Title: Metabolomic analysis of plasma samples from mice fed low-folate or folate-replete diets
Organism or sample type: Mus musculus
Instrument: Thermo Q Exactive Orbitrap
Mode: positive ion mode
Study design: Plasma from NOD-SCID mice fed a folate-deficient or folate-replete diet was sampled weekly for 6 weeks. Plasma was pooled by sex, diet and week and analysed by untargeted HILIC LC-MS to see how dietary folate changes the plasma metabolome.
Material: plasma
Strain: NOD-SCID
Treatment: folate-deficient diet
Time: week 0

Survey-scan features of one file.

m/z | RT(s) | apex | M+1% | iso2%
120.102 | 311 | 9.8e5 | - | -
290.269 | 311 | 2.1e5 | - | -
151.061 | 311 | 1.9e5 | - | -
84.508 | 311 | 1.6e5 | - | -
768.551 | 311 | 1.4e5 | - | -
89.729 | 311 | 1.2e5 | - | -
125.060 | 311 | 1.1e5 | - | -
420.331 | 311 | 1.0e5 | - | -
87.511 | 312 | 2.0e5 | - | -
933.458 | 312 | 1.3e5 | - | -
558.323 | 312 | 1.3e5 | - | -
856.579 | 312 | 1.0e5 | - | -
887.562 | 312 | 9.4e4 | - | -
194.085 | 313 | 5.6e5 | - | -
146.081 | 313 | 2.2e5 | - | -
212.082 | 313 | 2.0e5 | - | -
790.618 | 313 | 1.4e5 | - | -
90.065 | 313 | 1.3e5 | - | -
758.638 | 313 | 1.3e5 | - | -
828.548 | 314 | 2.0e5 | - | -
139.098 | 314 | 1.7e5 | - | -
123.040 | 314 | 1.1e5 | - | -
344.206 | 314 | 1.0e5 | - | -
145.986 | 316 | 3.7e5 | - | -
189.073 | 316 | 3.4e5 | - | -
621.564 | 316 | 3.0e5 | - | -
156.138 | 316 | 1.3e5 | - | -
128.953 | 316 | 9.4e4 | - | -
829.752 | 317 | 3.3e5 | - | -
210.124 | 317 | 1.1e5 | - | -
98.071 | 318 | 2.5e5 | - | -
212.175 | 318 | 2.1e5 | - | -
236.073 | 318 | 1.8e5 | - | -
92.083 | 318 | 1.6e5 | - | -
254.140 | 318 | 1.3e5 | - | -
763.594 | 318 | 9.9e4 | - | -
834.760 | 319 | 8.2e5 | - | -
314.088 | 319 | 4.3e5 | - | -
193.088 | 319 | 3.9e5 | - | -
312.128 | 319 | 3.0e5 | - | -
302.124 | 319 | 2.9e5 | - | -
861.426 | 319 | 2.0e5 | - | -
836.744 | 319 | 1.6e5 | - | -
861.761 | 319 | 1.5e5 | - | -
156.066 | 319 | 1.3e5 | - | -
867.102 | 319 | 1.2e5 | - | -
212.078 | 319 | 1.2e5 | - | -
267.134 | 319 | 1.1e5 | - | -
271.166 | 319 | 1.1e5 | - | -
127.056 | 319 | 1.1e5 | - | -
236.916 | 319 | 1.1e5 | - | -
192.091 | 319 | 1.1e5 | - | -
277.199 | 319 | 1.0e5 | - | -
766.572 | 319 | 1.0e5 | - | -
138.066 | 319 | 9.4e4 | - | -
160.097 | 319 | 9.4e4 | - | -
836.076 | 320 | 8.8e5 | - | -
842.735 | 320 | 2.8e5 | - | -
302.171 | 320 | 2.4e5 | - | -
840.732 | 320 | 2.3e5 | 113 | -
313.091 | 320 | 2.3e5 | - | -
843.405 | 320 | 2.2e5 | - | -
92.639 | 320 | 1.6e5 | - | -
92.676 | 320 | 1.2e5 | - | -
193.095 | 320 | 1.1e5 | - | -
183.102 | 320 | 9.1e4 | - | -
95.060 | 322 | 1.0e6 | - | -
212.085 | 322 | 5.5e5 | - | -
132.066 | 322 | 5.1e5 | - | -
103.955 | 322 | 4.9e5 | - | -
621.313 | 322 | 4.8e5 | - | -
210.114 | 322 | 3.9e5 | - | -
861.092 | 322 | 2.7e5 | - | -
621.062 | 322 | 2.4e5 | - | -
235.080 | 322 | 2.2e5 | - | -
312.152 | 322 | 1.6e5 | - | -
219.113 | 322 | 1.6e5 | - | -
183.069 | 322 | 1.6e5 | - | -
621.815 | 322 | 1.5e5 | - | -
209.118 | 322 | 1.4e5 | - | -
157.067 | 322 | 1.4e5 | - | -
226.180 | 322 | 1.1e5 | - | -
745.556 | 322 | 1.0e5 | - | -
837.547 | 322 | 9.8e4 | - | -
126.091 | 322 | 9.3e4 | - | -
212.128 | 322 | 9.0e4 | - | -
228.098 | 323 | 9.3e5 | 11 | -
455.188 | 323 | 8.5e5 | 20 | -
573.314 | 323 | 7.0e5 | 32 | -
92.008 | 323 | 4.5e5 | - | -
144.066 | 323 | 4.1e5 | - | -
92.046 | 323 | 3.3e5 | - | -
200.128 | 323 | 2.3e5 | - | -
423.183 | 323 | 2.0e5 | - | -
250.080 | 323 | 1.3e5 | - | -
92.602 | 323 | 1.2e5 | - | -
84.044 | 323 | 9.8e4 | - | -
619.163 | 323 | 9.5e4 | - | -
364.136 | 323 | 8.9e4 | - | -
237.123 | 324 | 1.0e6 | 17 | -
